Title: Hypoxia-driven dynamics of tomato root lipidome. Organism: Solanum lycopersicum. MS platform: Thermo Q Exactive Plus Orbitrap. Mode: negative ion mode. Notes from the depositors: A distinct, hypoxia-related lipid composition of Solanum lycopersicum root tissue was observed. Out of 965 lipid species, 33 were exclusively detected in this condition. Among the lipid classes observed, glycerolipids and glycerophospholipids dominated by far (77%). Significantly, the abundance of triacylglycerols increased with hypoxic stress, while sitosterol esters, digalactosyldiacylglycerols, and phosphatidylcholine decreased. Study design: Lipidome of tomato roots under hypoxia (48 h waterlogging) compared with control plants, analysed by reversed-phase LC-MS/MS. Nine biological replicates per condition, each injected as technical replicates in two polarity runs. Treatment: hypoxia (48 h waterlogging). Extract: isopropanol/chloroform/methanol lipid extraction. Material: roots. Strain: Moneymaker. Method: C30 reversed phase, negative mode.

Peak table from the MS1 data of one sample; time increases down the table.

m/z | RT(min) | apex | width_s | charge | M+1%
165.0399 | 26.74 | 1.3e5 | 6 | - | -
214.8509 | 26.74 | 1.2e5 | 29 | - | -
223.0280 | 26.74 | 9.0e4 | 10 | - | -
112.9976 | 26.74 | 7.7e4 | 6 | - | -
927.7295 | 26.77 | 2.1e5 | 10 | 1 | 55
669.6195 | 26.79 | 2.8e5 | 7 | 1 | 54
183.1018 | 26.79 | 5.1e4 | 23 | - | -
112.9801 | 26.85 | 2.3e5 | 47 | - | -
915.7292 | 26.85 | 2.1e5 | 8 | 1 | 53
112.9809 | 26.85 | 2.1e5 | 34 | - | -
643.1787 | 26.85 | 6.5e4 | 21 | 1 | 55
583.1364 | 26.85 | 5.5e4 | 54 | - | -
112.9454 | 26.90 | 2.0e5 | 18 | - | -
260.9163 | 26.90 | 1.1e5 | 156 | - | -
271.0160 | 26.93 | 3.4e5 | 24 | - | -
214.8459 | 26.93 | 1.1e5 | 29 | - | -
111.0073 | 26.93 | 6.2e4 | 15 | - | -
179.8593 | 26.93 | 5.2e4 | 26 | - | -
221.8783 | 26.95 | 3.3e5 | 47 | - | -
927.7299 | 26.98 | 1.6e5 | 8 | 1 | 55
216.8791 | 27.01 | 4.5e5 | 49 | - | -
397.8888 | 27.01 | 7.4e4 | 11 | - | -
174.8279 | 27.01 | 6.6e4 | 13 | - | -
384.9352 | 27.01 | 6.4e4 | 13 | - | -
154.9726 | 27.04 | 4.4e5 | 11 | - | -
170.8323 | 27.04 | 3.6e5 | 13 | - | -
195.0243 | 27.04 | 3.5e5 | 11 | - | -
224.8798 | 27.04 | 3.5e5 | 47 | - | -
165.8363 | 27.04 | 3.2e5 | 13 | - | -
218.8774 | 27.04 | 3.0e5 | 47 | - | -
168.8352 | 27.04 | 2.7e5 | 13 | - | -
188.8869 | 27.04 | 2.3e5 | 47 | - | -
187.8880 | 27.04 | 2.3e5 | 47 | - | -
184.8889 | 27.04 | 2.2e5 | 47 | - | -
241.8562 | 27.04 | 2.1e5 | 11 | - | -
264.9344 | 27.04 | 1.8e5 | 11 | - | -
243.8533 | 27.04 | 1.3e5 | 11 | - | -
173.8681 | 27.04 | 1.3e5 | 8 | - | -
293.0492 | 27.04 | 1.0e5 | 11 | - | -
320.0599 | 27.04 | 9.9e4 | 13 | - | -
167.8333 | 27.04 | 9.4e4 | 13 | - | -
129.8780 | 27.04 | 9.3e4 | 10 | - | -
144.0266 | 27.04 | 8.3e4 | 13 | - | -
158.9770 | 27.04 | 8.0e4 | 8 | - | -
129.9745 | 27.04 | 7.6e4 | 11 | - | -
175.8652 | 27.04 | 7.6e4 | 13 | - | -
127.0363 | 27.04 | 7.5e4 | 11 | - | -
131.8750 | 27.04 | 6.8e4 | 11 | - | -
146.8973 | 27.04 | 5.4e4 | 13 | - | -
268.8755 | 27.04 | 5.1e4 | 39 | - | -
172.8291 | 27.06 | 1.9e5 | 15 | - | -
186.8872 | 27.06 | 1.3e5 | 18 | - | -
314.0970 | 27.06 | 1.1e5 | 49 | - | -
239.0594 | 27.09 | 3.7e5 | 7 | - | -
313.0785 | 27.09 | 2.6e5 | 7 | - | -
165.0398 | 27.09 | 2.3e5 | 7 | - | -
223.0279 | 27.09 | 1.3e5 | 7 | - | -
359.0839 | 27.09 | 7.1e4 | 5 | - | -
683.6346 | 27.12 | 1.4e5 | 8 | - | -
915.7296 | 27.17 | 5.0e5 | 7 | 1 | 55
112.9976 | 27.23 | 8.8e4 | 31 | - | -
239.0595 | 27.25 | 3.2e5 | 7 | - | -
313.0787 | 27.25 | 2.3e5 | 8 | - | -
165.0399 | 27.25 | 1.8e5 | 8 | - | -
113.0242 | 27.25 | 1.1e5 | 20 | - | -
158.8921 | 27.25 | 1.0e5 | 8 | - | -
112.9462 | 27.28 | 1.1e5 | 24 | - | -
941.7449 | 27.33 | 4.9e5 | 6 | 1 | 69
113.0229 | 27.42 | 2.8e5 | 10 | - | -
697.6505 | 27.44 | 1.8e5 | 7 | - | -
929.7451 | 27.50 | 2.2e5 | 6 | 1 | 67
248.8493 | 27.50 | 1.6e5 | 62 | - | -
239.0595 | 27.52 | 3.9e5 | 6 | - | -
313.0786 | 27.52 | 2.3e5 | 6 | - | -
165.0399 | 27.52 | 1.8e5 | 6 | - | -
223.0280 | 27.52 | 9.5e4 | 8 | - | -
250.8471 | 27.52 | 8.8e4 | 60 | - | -
285.0652 | 27.52 | 5.7e4 | 16 | - | -
359.0841 | 27.55 | 5.3e4 | 21 | - | -
239.0595 | 27.69 | 2.1e5 | 11 | - | -
264.9343 | 27.69 | 1.4e5 | 24 | - | -
170.9433 | 27.69 | 6.6e4 | 10 | - | -
112.9802 | 27.71 | 2.1e5 | 23 | - | -
384.9353 | 27.71 | 1.6e5 | 11 | - | -
711.6663 | 27.71 | 1.0e5 | 8 | 1 | 51
112.9976 | 27.71 | 7.5e4 | 20 | - | -
112.9906 | 27.74 | 6.4e4 | 13 | - | -
113.0228 | 27.80 | 2.4e5 | 18 | - | -
957.7764 | 27.88 | 4.5e5 | 7 | 1 | 65
321.8697 | 27.90 | 6.2e4 | 70 | - | -
158.9770 | 27.93 | 6.9e4 | 28 | - | -
246.8523 | 27.99 | 1.5e5 | 60 | - | -
725.6821 | 27.99 | 1.4e5 | 5 | - | -
145.0495 | 28.01 | 4.5e5 | 98 | - | -
319.8727 | 28.01 | 1.8e5 | 93 | - | -
248.9467 | 28.01 | 6.9e4 | 16 | - | -
112.9800 | 28.04 | 2.0e5 | 20 | - | -
983.7922 | 28.09 | 1.9e5 | 10 | 1 | 79
248.9728 | 28.09 | 8.1e4 | 23 | - | -
248.9726 | 28.09 | 5.6e4 | 16 | - | -
